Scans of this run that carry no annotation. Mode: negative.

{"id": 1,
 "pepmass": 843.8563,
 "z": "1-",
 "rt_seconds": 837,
 "MZ": [60.947,63.033,66.942,82.025,211.154,273.091,542.008,553.823,702.886,843.856],
 "int": [19,6,6,7,7,7,7,7,16,100]}

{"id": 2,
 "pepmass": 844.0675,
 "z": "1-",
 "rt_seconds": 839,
 "MZ": [60.950,73.027,372.447,701.507,840.176],
 "int": [100,50,86,98,59]}

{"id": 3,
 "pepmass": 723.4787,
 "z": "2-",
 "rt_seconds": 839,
 "MZ": [137.272,142.380,152.995,215.040,277.218,278.220,279.233,280.237,281.216,281.249,282.251,283.260,336.453,413.209,415.225,1144.217],
 "int": [3,3,27,44,56,12,100,14,5,76,10,5,3,7,9,3]}

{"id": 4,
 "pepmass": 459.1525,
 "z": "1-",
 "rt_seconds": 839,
 "MZ": [60.946,110.895,177.129,185.016,245.091,270.999,398.988,438.989,459.152],
 "int": [6,3,3,2,100,3,3,3,31]}

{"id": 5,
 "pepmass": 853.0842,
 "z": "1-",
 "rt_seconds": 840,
 "MZ": [60.949,88.923,213.015,215.021,304.048,650.359,692.713,740.727,853.091],
 "int": [12,6,10,100,6,6,6,6,54]}

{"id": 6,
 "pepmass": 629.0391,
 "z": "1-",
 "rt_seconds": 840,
 "MZ": [60.947,66.889,70.041,82.960,373.067,521.025,609.033,629.040],
 "int": [3,1,1,1,1,2,3,100]}

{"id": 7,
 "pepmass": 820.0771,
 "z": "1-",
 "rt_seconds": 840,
 "MZ": [60.949,60.953,159.157,218.138,326.694,373.744,708.824,820.080],
 "int": [23,30,16,15,16,22,49,100]}

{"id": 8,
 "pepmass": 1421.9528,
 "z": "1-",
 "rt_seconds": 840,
 "MZ": [152.995,198.096,253.216,255.229,277.218,279.233,281.246],
 "int": [100,14,63,14,64,92,36]}

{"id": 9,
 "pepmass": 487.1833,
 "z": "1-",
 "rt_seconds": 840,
 "MZ": [53.901,73.040,85.040,126.141,173.059,228.247,259.106,301.121,446.998,487.183],
 "int": [4,71,5,5,10,5,100,5,7,50]}

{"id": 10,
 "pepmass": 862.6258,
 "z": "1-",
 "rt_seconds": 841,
 "MZ": [60.946,137.149,170.149,213.014,494.441,702.740],
 "int": [100,38,34,82,51,86]}

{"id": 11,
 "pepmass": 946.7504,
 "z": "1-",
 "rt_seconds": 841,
 "MZ": [78.958,164.008,186.161,202.145,255.233,301.706,376.253,423.421,702.155],
 "int": [11,8,9,9,100,20,9,30,19]}

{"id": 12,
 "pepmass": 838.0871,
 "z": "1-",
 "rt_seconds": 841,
 "MZ": [60.946,68.059,152.995,269.818,702.380,838.088],
 "int": [100,28,33,35,53,58]}

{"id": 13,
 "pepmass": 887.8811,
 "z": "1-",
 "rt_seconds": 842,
 "MZ": [65.020,91.909,128.026,194.167,241.803,255.234,256.237,504.923,687.924,702.416],
 "int": [23,22,25,28,22,100,52,25,25,39]}

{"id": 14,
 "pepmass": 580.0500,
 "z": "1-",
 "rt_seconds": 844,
 "MZ": [60.945,60.948,92.960,230.236,334.119,347.028,367.035,397.903,491.047,491.260,511.056,530.058,540.038,559.034,560.040,580.050],
 "int": [1,1,1,1,1,1,9,1,1,1,1,1,1,2,2,100]}

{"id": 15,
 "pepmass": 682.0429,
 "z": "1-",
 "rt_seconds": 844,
 "MZ": [60.951,143.011,209.869,213.015,214.805,229.010,239.012,257.024,407.025,421.415,453.033,650.051,682.044],
 "int": [8,18,3,31,3,4,4,4,3,3,100,8,42]}

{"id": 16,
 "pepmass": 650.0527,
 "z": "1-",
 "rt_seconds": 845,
 "MZ": [162.836,213.015,288.036,348.020,435.024,436.028,503.332,650.051],
 "int": [3,20,3,3,10,10,3,100]}

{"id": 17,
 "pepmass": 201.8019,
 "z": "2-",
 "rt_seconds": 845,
 "MZ": [159.893,164.836,166.833,201.802,219.845],
 "int": [5,100,31,86,3]}

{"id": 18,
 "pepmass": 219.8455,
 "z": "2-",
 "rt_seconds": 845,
 "MZ": [129.866,159.893,160.842,166.866,184.877,201.835,201.881,202.887,219.845],
 "int": [1,1,6,1,1,2,1,1,100]}

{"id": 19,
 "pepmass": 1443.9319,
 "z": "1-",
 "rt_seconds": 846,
 "MZ": [121.838,152.995,157.086,186.925,277.219,279.233,281.249,413.209,415.224,443.892,678.687,708.577,708.776,800.296,857.226,1083.724],
 "int": [16,89,17,15,100,84,19,34,22,20,19,23,22,20,18,18]}

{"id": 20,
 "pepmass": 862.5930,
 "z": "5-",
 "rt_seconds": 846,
 "MZ": [301.654,305.178,467.044,702.098,773.266,845.601,1364.606,1775.840,2487.904,3123.273,3582.810],
 "int": [87,64,56,75,68,77,66,78,77,74,100]}

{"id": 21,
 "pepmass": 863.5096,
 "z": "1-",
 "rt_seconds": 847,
 "MZ": [102.851,103.890,147.896,213.015,218.138,295.042],
 "int": [16,16,17,48,100,16]}

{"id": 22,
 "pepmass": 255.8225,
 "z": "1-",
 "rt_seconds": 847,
 "MZ": [112.985,219.845],
 "int": [2,100]}

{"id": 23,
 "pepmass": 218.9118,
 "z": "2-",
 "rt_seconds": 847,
 "MZ": [60.949,61.987,154.992,158.892,160.842,170.987,172.883,174.990,175.038,178.992,179.011,184.875,190.992,198.982,198.999,201.834,202.886,215.015],
 "int": [12,15,10,10,55,21,10,45,13,28,8,11,16,33,43,24,9,100]}

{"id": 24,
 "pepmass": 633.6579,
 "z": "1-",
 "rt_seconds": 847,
 "MZ": [60.948,111.046,215.005,351.137,386.722,633.657],
 "int": [15,6,100,7,7,100]}

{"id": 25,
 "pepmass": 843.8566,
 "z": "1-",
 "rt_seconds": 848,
 "MZ": [60.951,60.954,341.300,374.374,404.052,450.129,474.880,709.789,843.858],
 "int": [38,34,20,26,23,24,21,72,100]}

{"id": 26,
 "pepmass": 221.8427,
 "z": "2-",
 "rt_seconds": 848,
 "MZ": [60.946,99.925,118.899,121.029,141.867,147.902,154.992,162.839,176.837,176.905,184.876,186.873,202.887,203.832,203.876,204.883,219.846,221.842],
 "int": [1,1,1,1,1,1,1,9,8,1,1,1,1,3,1,2,1,100]}

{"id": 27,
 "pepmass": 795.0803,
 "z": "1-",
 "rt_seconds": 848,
 "MZ": [60.946,196.249,702.143,795.078],
 "int": [73,23,52,100]}

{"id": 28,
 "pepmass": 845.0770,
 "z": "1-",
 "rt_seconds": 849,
 "MZ": [60.952,124.072,608.474,710.674,710.817,845.074],
 "int": [62,28,29,51,62,100]}

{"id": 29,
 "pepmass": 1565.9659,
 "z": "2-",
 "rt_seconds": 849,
 "MZ": [174.804,190.836,301.598,301.648,710.811,1413.557],
 "int": [45,46,55,100,87,50]}

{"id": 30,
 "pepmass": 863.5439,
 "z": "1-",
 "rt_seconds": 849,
 "MZ": [87.018,213.013,215.899,215.924,289.139,432.495,439.296,616.844],
 "int": [9,24,16,100,11,11,9,10]}

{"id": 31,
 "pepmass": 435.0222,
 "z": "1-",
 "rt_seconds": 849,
 "MZ": [50.998,60.947,307.001,327.005,347.010,374.996,378.863,395.008,415.015,435.023],
 "int": [1,2,1,3,2,1,1,1,2,100]}

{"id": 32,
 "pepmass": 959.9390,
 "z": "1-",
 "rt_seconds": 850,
 "MZ": [128.858,140.734,158.771,183.067,187.426,301.655,702.740],
 "int": [54,45,41,41,48,75,100]}

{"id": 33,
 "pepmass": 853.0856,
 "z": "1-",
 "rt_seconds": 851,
 "MZ": [60.951,108.042,169.856,223.142,230.935,325.754,687.191,708.690,720.704,853.087],
 "int": [19,11,10,9,11,11,12,29,12,100]}

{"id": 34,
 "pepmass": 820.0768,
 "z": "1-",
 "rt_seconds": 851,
 "MZ": [83.939,113.143,114.886,263.785,282.108,296.286,301.704,508.808,820.080],
 "int": [13,13,12,14,15,15,30,15,100]}

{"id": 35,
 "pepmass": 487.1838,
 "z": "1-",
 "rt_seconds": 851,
 "MZ": [73.040,85.039,173.057,259.107,322.993,446.999,466.989,487.183],
 "int": [69,5,11,100,9,4,4,56]}

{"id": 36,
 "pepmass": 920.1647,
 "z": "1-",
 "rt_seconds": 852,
 "MZ": [127.859,451.541,607.237,616.599,701.919,742.788,812.603,816.122,883.324,920.158],
 "int": [65,71,59,64,88,67,82,75,66,100]}

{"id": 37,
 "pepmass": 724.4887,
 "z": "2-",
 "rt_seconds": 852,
 "MZ": [127.204,140.553,152.995,171.680,175.023,228.025,277.218,278.220,279.233,280.237,281.249,282.252,301.703,413.208,415.224,460.991,701.929,1348.882],
 "int": [2,2,27,2,2,3,34,9,98,15,100,15,6,4,9,3,3,3]}

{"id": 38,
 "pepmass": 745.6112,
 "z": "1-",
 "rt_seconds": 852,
 "MZ": [60.953,255.233,256.238,281.248,282.252,712.273],
 "int": [69,38,35,86,100,80]}

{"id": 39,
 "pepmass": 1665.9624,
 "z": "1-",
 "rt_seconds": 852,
 "MZ": [140.523,146.122,169.240,532.622,562.607,712.410,718.364,1147.041,1393.166],
 "int": [42,36,43,43,42,100,42,40,49]}

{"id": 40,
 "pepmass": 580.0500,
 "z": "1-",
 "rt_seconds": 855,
 "MZ": [60.947,113.858,301.711,367.035,491.044,559.035,560.041,580.050],
 "int": [2,1,1,10,1,2,2,100]}

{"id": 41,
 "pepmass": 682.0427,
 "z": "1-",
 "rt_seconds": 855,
 "MZ": [60.947,70.902,92.995,143.011,213.015,229.009,239.012,253.070,301.704,383.033,453.033,650.053,682.043],
 "int": [7,3,4,21,43,8,5,3,7,3,100,11,51]}

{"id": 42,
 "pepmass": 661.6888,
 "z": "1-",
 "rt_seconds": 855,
 "MZ": [112.991,270.945,561.063,661.688],
 "int": [6,8,9,100]}

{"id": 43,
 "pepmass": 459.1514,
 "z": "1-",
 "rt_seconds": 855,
 "MZ": [117.053,245.091,398.999,418.989,439.008,459.150],
 "int": [3,100,3,3,3,31]}

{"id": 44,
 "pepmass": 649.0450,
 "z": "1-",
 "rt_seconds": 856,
 "MZ": [68.928,81.897,146.902,213.015,218.967,347.013,367.019,387.022,434.027,435.023,435.092,481.004,521.024,541.022,565.727,580.052,629.038,649.046],
 "int": [1,1,1,2,3,1,2,1,1,15,1,1,1,1,1,1,3,100]}

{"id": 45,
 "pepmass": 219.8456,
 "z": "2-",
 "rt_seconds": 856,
 "MZ": [160.842,184.876,201.835,201.879,202.887,219.846],
 "int": [6,1,2,1,1,100]}

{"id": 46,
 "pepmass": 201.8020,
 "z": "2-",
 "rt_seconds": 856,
 "MZ": [159.893,164.836,166.833,201.802,219.846],
 "int": [4,100,30,93,3]}

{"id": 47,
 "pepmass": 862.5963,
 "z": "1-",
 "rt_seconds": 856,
 "MZ": [66.082,125.857,213.015,301.705,343.990,513.833],
 "int": [53,46,74,100,48,51]}

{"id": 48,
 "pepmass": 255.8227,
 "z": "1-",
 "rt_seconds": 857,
 "MZ": [217.850,219.845],
 "int": [2,100]}

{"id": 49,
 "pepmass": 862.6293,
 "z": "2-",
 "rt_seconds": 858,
 "MZ": [60.215,60.943,210.945,213.014,451.257,702.489],
 "int": [37,100,44,61,45,88]}

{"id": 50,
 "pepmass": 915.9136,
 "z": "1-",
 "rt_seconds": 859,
 "MZ": [107.958,335.677,708.282,715.107,915.918],
 "int": [21,22,74,24,100]}

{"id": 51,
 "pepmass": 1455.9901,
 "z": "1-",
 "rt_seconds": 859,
 "MZ": [130.007,152.996,218.917,234.995,277.216,279.231,281.246,424.016],
 "int": [26,27,100,27,36,77,44,28]}

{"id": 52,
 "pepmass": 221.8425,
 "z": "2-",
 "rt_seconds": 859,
 "MZ": [60.944,60.948,121.028,141.867,161.893,162.839,176.837,177.034,177.912,184.877,186.873,200.997,202.887,203.831,203.875,204.882,219.844,221.842],
 "int": [1,1,1,1,1,10,8,1,1,1,1,1,1,2,1,2,1,100]}

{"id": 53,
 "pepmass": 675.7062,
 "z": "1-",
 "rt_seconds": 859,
 "MZ": [60.947,112.986,461.064,675.703],
 "int": [17,9,11,100]}

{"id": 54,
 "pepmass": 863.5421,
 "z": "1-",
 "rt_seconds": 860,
 "MZ": [60.945,60.948,61.980,84.004,208.785,213.015,373.670,559.354,701.471,850.792],
 "int": [83,75,45,48,42,63,44,45,100,42]}

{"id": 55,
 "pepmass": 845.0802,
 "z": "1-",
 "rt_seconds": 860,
 "MZ": [60.946,97.020,105.053,138.033,184.871,444.381,701.713,845.069],
 "int": [99,47,47,51,44,50,67,100]}

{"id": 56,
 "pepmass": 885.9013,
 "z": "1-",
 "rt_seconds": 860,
 "MZ": [345.891,438.875,762.749,885.902],
 "int": [18,19,19,100]}

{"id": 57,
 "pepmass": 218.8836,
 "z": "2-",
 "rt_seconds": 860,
 "MZ": [60.593,61.987,132.990,154.992,158.893,160.841,170.987,172.883,174.990,175.037,178.993,184.875,190.992,198.982,198.999,201.835,201.879,202.887],
 "int": [15,37,25,18,17,100,44,15,97,27,63,22,29,44,78,48,16,25]}

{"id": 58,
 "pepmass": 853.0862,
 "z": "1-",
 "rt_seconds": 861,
 "MZ": [60.949,154.911,213.015,215.022,248.875,512.453,853.091],
 "int": [19,6,13,100,6,6,61]}

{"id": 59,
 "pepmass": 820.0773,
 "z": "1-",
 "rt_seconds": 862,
 "MZ": [60.944,61.987,80.115,171.003,275.119,301.715,702.664,820.076],
 "int": [31,15,14,13,14,26,17,100]}

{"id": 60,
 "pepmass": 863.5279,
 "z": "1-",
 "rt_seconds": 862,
 "MZ": [60.951,82.866,213.014,218.069,218.268,597.169,667.305,708.844],
 "int": [79,27,86,27,30,32,32,100]}

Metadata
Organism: Danio rerio
Mass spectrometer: Thermo Q Exactive HF-X Orbitrap
This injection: method: reversed phase C18, positive/negative switching, lipidomics; time: 4 weeks; material: muscle; genotype: wild type; chromatography: Reversed phase; ACQUITY UPLC BEH C18 (100 x 2.1mm,1.7um)
Title: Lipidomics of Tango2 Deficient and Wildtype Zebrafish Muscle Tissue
